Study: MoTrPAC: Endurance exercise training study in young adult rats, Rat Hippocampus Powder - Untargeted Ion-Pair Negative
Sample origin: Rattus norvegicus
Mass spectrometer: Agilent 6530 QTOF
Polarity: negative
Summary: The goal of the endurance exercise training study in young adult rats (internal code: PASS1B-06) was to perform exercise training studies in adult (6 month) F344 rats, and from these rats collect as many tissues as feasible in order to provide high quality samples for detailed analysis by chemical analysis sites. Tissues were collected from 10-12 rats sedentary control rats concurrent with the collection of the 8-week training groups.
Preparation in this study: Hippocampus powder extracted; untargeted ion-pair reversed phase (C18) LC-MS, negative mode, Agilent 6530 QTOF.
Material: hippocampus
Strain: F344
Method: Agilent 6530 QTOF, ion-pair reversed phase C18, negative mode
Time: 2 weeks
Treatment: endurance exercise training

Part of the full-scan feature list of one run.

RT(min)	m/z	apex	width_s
1.13	778.965	7.8e4	8
1.13	728.908	7.0e4	8
1.13	876.946	6.7e4	8
1.13	516.972	6.6e4	8
1.13	908.895	6.3e4	9
1.13	990.901	6.2e4	8
1.13	974.926	6.2e4	8
1.13	434.965	6.0e4	8
1.13	418.991	5.8e4	8
1.13	680.984	5.8e4	8
1.13	532.946	5.6e4	8
1.13	826.889	5.1e4	7
1.13	1072.907	4.6e4	8
1.13	336.985	4.3e4	8
1.13	1006.876	4.3e4	7
1.13	500.997	4.2e4	8
1.13	1088.882	4.1e4	7
1.13	958.952	3.7e4	8
1.13	156.997	3.7e4	8
1.13	860.971	3.6e4	8
1.13	321.010	3.6e4	8
1.13	1056.933	3.6e4	8
1.13	1170.888	3.3e4	9
1.13	1154.913	3.2e4	8
1.13	924.870	2.9e4	7
1.13	1186.862	2.9e4	8
1.13	403.016	2.8e4	8
1.13	646.901	2.5e4	7
1.13	1104.857	2.5e4	7
1.13	450.940	2.2e4	8
1.13	548.921	1.9e4	8
1.13	1138.937	1.8e4	11
1.13	239.003	1.8e4	9
1.13	1022.850	1.7e4	8
1.13	223.029	1.7e4	8
1.13	744.882	1.7e4	9
1.13	305.035	1.6e4	8
1.13	59.016	1.2e4	10
1.13	814.913	1.1e4	7
1.13	912.894	1.1e4	8
1.13	994.900	1.0e4	9
1.13	896.919	1.0e4	8
1.13	798.938	8.8e3	9
1.13	716.933	8.8e3	8
1.13	1173.892	8.7e3	8
1.13	1120.833	8.3e3	7
1.13	1010.875	7.9e3	9
1.13	830.887	7.9e3	8
1.13	1081.898	7.8e3	7
1.13	1024.907	7.7e3	4
1.13	387.042	7.6e3	8
1.13	1121.896	7.4e3	7
1.13	732.907	7.1e3	9
1.13	1041.960	6.8e3	8
1.13	1108.857	6.8e3	7
1.13	1130.887	6.7e3	8
1.13	1031.905	6.3e3	7
1.13	1157.918	6.0e3	9
1.13	928.868	5.9e3	7
1.13	618.951	5.7e3	9
1.13	940.844	5.6e3	7
1.13	1113.910	5.5e3	8
1.13	1039.895	5.5e3	4
1.13	1026.850	5.5e3	7
1.13	1080.897	5.4e3	7
1.13	700.959	5.0e3	11
1.13	1048.874	4.9e3	8
1.15	583.003	3.9e4	8
1.15	1024.982	9.9e3	10
1.15	1042.957	9.1e3	10
1.15	943.979	5.1e3	9
1.23	145.062	4.8e4	4
1.23	214.049	1.7e4	3
1.23	325.126	6.4e3	3
1.25	381.111	5.6e4	5
1.25	402.165	2.1e4	4
1.27	499.052	4.1e4	5
1.27	756.153	4.1e4	4
1.27	631.139	4.0e4	4
1.27	874.096	3.9e4	4
1.27	749.081	3.5e4	4
1.27	1006.183	3.2e4	4
1.27	1131.197	2.9e4	4
1.27	624.067	2.8e4	4
1.27	964.137	1.7e4	4
1.27	506.124	1.6e4	4
1.27	839.122	1.5e4	4
1.27	1133.195	1.3e4	5
1.27	876.093	1.2e4	4
1.27	589.093	1.2e4	4
1.27	1008.181	1.1e4	4
1.27	714.108	1.1e4	4
1.27	846.195	1.1e4	4
1.27	1096.223	1.0e4	4
1.27	883.165	9.9e3	4
1.27	971.210	9.7e3	4
1.27	966.135	6.0e3	4
1.28	630.122	3.8e4	3
1.28	755.136	2.8e4	4
1.28	762.207	1.8e4	3
